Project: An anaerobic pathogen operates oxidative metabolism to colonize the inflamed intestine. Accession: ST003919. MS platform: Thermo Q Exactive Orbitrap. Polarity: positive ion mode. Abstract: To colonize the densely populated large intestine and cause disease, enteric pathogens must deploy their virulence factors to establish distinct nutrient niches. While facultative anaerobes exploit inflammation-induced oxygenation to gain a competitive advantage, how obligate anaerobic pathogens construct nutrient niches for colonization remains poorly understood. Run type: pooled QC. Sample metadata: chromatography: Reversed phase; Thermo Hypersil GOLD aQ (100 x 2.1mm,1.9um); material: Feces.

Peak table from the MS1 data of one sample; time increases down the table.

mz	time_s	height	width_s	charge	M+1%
506.3475	793	6.3e5	5	-	-
331.2476	793	6.1e5	9	-	-
73.0647	793	3.3e5	36	-	-
462.2671	794	2.2e6	4	1	30
536.3260	794	1.3e6	4	1	14
191.1641	794	1.1e6	8	1	15
87.0808	794	8.4e5	33	-	-
133.3285	794	8.1e5	4	-	-
554.2456	794	7.5e5	4	1	27
530.2212	794	5.2e5	8	-	-
536.4575	794	5.1e5	8	-	-
133.3318	794	4.1e5	4	-	-
83.0608	796	1.7e6	36	-	-
80.0497	796	6.3e5	26	-	-
585.2911	796	3.7e5	6	-	-
644.3133	797	4.5e5	5	-	-
478.2929	797	3.4e5	12	-	-
400.2692	799	4.9e5	5	-	-
106.0862	800	5.6e5	11	1	6
346.2586	802	4.3e5	17	1	23
424.3054	802	3.5e5	6	-	-
195.1380	802	3.2e5	8	-	-
517.3309	802	3.0e5	5	-	-
475.3016	803	3.5e5	6	-	-
311.2215	805	2.7e6	6	-	-
392.3004	805	1.3e6	6	-	-
293.2109	805	1.1e6	6	1	23
74.0964	805	6.6e5	26	-	-
275.2004	805	3.3e5	6	-	-
118.0861	806	2.6e6	17	-	-
529.2940	806	6.1e5	6	-	-
519.3315	806	4.0e5	6	1	39
541.3138	806	3.8e5	6	1	31
957.5045	806	3.8e5	5	-	-
438.2848	808	4.6e5	11	1	30
225.0435	808	4.2e5	6	-	-
500.2489	812	2.4e6	6	1	27
205.1435	812	1.3e6	6	-	-
464.2828	812	9.4e5	11	-	-
222.1700	812	7.1e5	6	-	-
87.0444	812	5.6e5	6	-	-
106.0862	812	5.1e5	10	-	-
85.0846	814	6.0e5	52	-	-
307.1438	814	4.5e5	4	-	-
427.2667	814	4.2e5	12	1	26
279.2317	815	2.5e6	6	-	-
426.3211	815	2.2e6	6	1	28
378.3211	815	1.8e6	6	-	-
355.2630	815	1.7e6	7	-	-
957.5048	815	1.3e6	6	1	57
487.3419	815	1.0e6	6	-	-
413.2660	815	9.5e5	4	-	-
391.2840	815	8.5e5	6	1	25
80.0497	815	7.0e5	13	-	-
81.5211	815	5.7e5	105	-	-
422.3110	815	4.0e5	10	1	16
480.3083	815	3.5e5	4	1	29
511.2340	815	3.4e5	9	-	-
74.0964	817	7.5e5	21	-	-
562.3043	817	5.3e5	6	-	-
346.2585	817	3.5e5	6	-	-
289.2484	818	2.3e6	4	-	-
266.1726	818	2.2e6	4	-	-
87.0807	818	6.3e5	6	-	-
548.3252	818	6.0e5	7	1	30
573.3570	818	4.5e5	4	-	-
515.3150	820	2.0e6	5	1	27
214.1801	820	1.6e6	10	1	12
480.2777	820	7.2e5	5	-	-
106.0862	821	5.3e5	12	-	-
344.2794	823	3.9e5	6	1	22
498.2885	823	3.5e5	6	-	-
315.2641	823	3.3e5	5	-	-
227.2006	823	3.2e5	6	-	-
246.2428	824	1.4e6	5	-	-
193.1588	827	1.7e6	6	1	13
564.3200	829	7.9e5	6	-	-
320.2430	829	7.4e5	5	-	-
303.2165	829	6.1e5	6	1	15
249.1849	829	6.0e5	8	1	15
267.1953	829	5.9e5	9	1	15
325.1985	829	4.5e5	12	-	-
285.2060	829	3.6e5	8	-	-
295.2267	830	7.7e5	8	1	17
376.3056	830	7.3e5	8	1	21
550.3408	830	4.6e5	9	1	30
195.1380	830	4.4e5	8	1	12
213.1485	830	3.6e5	8	-	-
506.3478	832	6.2e5	5	-	-
525.3193	832	3.6e5	9	-	-
520.3633	834	1.2e6	6	1	34
503.3366	834	8.1e5	6	1	31
511.3032	834	7.3e5	5	1	37
489.3209	834	4.0e5	6	1	34
485.3261	834	3.1e5	6	-	-
426.3212	835	2.0e6	6	1	27
262.2376	835	1.5e6	6	-	-
353.2297	835	1.4e6	11	1	19
480.2777	835	7.8e5	5	-	-
442.2796	835	5.4e5	6	-	-
